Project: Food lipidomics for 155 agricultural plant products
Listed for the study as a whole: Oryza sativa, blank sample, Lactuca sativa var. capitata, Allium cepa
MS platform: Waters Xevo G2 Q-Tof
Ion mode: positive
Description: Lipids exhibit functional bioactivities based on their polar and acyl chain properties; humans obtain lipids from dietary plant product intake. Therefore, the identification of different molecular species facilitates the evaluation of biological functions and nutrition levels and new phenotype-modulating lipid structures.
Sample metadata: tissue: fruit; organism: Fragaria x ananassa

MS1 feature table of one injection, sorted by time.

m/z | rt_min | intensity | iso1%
810.594 | 5.08 | 9.6e2 | 40
640.578 | 5.08 | 5.8e2 | -
726.616 | 5.08 | 5.5e2 | -
695.495 | 5.08 | 5.3e2 | -
710.521 | 5.08 | 5.3e2 | -
774.545 | 5.08 | 4.4e2 | -
167.039 | 5.08 | 4.0e2 | -
684.573 | 5.08 | 3.3e2 | -
624.529 | 5.10 | 5.9e2 | -
170.125 | 5.10 | 5.8e2 | -
667.572 | 5.10 | 4.6e2 | -
183.146 | 5.10 | 4.6e2 | -
699.415 | 5.10 | 3.0e2 | -
700.571 | 5.10 | 2.3e2 | -
207.156 | 5.11 | 4.0e2 | -
826.688 | 5.11 | 3.8e2 | -
151.123 | 5.13 | 3.9e2 | -
698.680 | 5.13 | 2.9e2 | -
716.514 | 5.14 | 5.3e2 | -
816.581 | 5.14 | 3.3e2 | -
715.506 | 5.14 | 2.8e2 | -
623.615 | 5.15 | 1.0e3 | -
706.591 | 5.15 | 8.8e2 | 52
623.634 | 5.15 | 5.8e2 | -
712.472 | 5.15 | 4.7e2 | -
725.415 | 5.15 | 3.8e2 | -
171.143 | 5.16 | 6.0e2 | -
170.132 | 5.17 | 6.3e2 | -
693.589 | 5.17 | 5.8e2 | -
142.122 | 5.17 | 3.5e2 | -
114.093 | 5.17 | 2.6e2 | -
692.576 | 5.18 | 9.5e2 | -
813.637 | 5.18 | 5.0e2 | -
696.471 | 5.18 | 2.5e2 | -
708.600 | 5.18 | 2.4e2 | -
887.560 | 5.19 | 8.9e2 | -
219.178 | 5.19 | 3.3e2 | -
169.135 | 5.20 | 5.1e2 | -
125.102 | 5.20 | 4.2e2 | -
688.482 | 5.20 | 4.0e2 | -
652.546 | 5.20 | 3.2e2 | -
427.375 | 5.20 | 3.0e2 | -
147.931 | 5.21 | 8.3e2 | -
171.149 | 5.21 | 6.2e2 | -
207.164 | 5.21 | 2.6e2 | -
651.536 | 5.22 | 1.0e3 | -
188.960 | 5.22 | 6.9e2 | -
714.511 | 5.22 | 6.8e2 | -
149.020 | 5.22 | 5.3e2 | -
167.034 | 5.22 | 4.9e2 | -
717.493 | 5.22 | 3.3e2 | -
183.149 | 5.22 | 3.1e2 | -
1262.759 | 5.22 | 2.7e2 | -
974.729 | 5.22 | 2.3e2 | -
715.525 | 5.22 | 2.2e2 | -
301.219 | 5.22 | 3.0e2 | -
199.168 | 5.22 | 3.0e2 | -
149.030 | 5.22 | 2.3e2 | -
602.516 | 5.23 | 4.5e2 | -
664.554 | 5.23 | 4.1e2 | -
641.526 | 5.23 | 3.6e2 | -
125.108 | 5.23 | 3.5e2 | -
251.183 | 5.23 | 3.4e2 | -
834.662 | 5.23 | 3.2e2 | -
678.559 | 5.23 | 8.9e2 | -
812.639 | 5.23 | 8.6e2 | -
850.686 | 5.23 | 5.0e2 | -
139.124 | 5.23 | 3.7e2 | -
706.580 | 5.23 | 2.2e2 | -
867.694 | 5.24 | 6.7e2 | -
651.515 | 5.24 | 5.2e2 | -
111.091 | 5.24 | 5.0e2 | -
641.500 | 5.24 | 4.8e2 | -
752.652 | 5.24 | 2.9e2 | -
680.619 | 5.24 | 2.8e2 | -
704.625 | 5.24 | 2.8e2 | -
638.556 | 5.25 | 1.0e3 | -
650.574 | 5.25 | 9.1e2 | -
719.604 | 5.25 | 4.7e2 | -
1017.758 | 5.25 | 4.1e2 | -
129.094 | 5.25 | 2.2e2 | -
1000.752 | 5.26 | 8.1e2 | -
904.775 | 5.26 | 4.2e2 | -
638.537 | 5.26 | 3.2e2 | -
335.260 | 5.26 | 3.1e2 | -
207.158 | 5.26 | 2.6e2 | -
950.575 | 5.26 | 2.3e2 | -
718.577 | 5.27 | 9.6e2 | -
1000.732 | 5.27 | 7.0e2 | -
717.576 | 5.27 | 6.6e2 | -
889.761 | 5.27 | 5.8e2 | -
341.296 | 5.27 | 5.0e2 | -
142.123 | 5.27 | 2.6e2 | -
932.742 | 5.27 | 2.2e2 | -
338.339 | 5.27 | 2.2e2 | -
619.524 | 5.27 | 9.5e2 | -
651.568 | 5.27 | 7.0e2 | -
850.709 | 5.27 | 3.0e2 | -
697.481 | 5.27 | 2.7e2 | -
785.588 | 5.28 | 9.9e2 | -
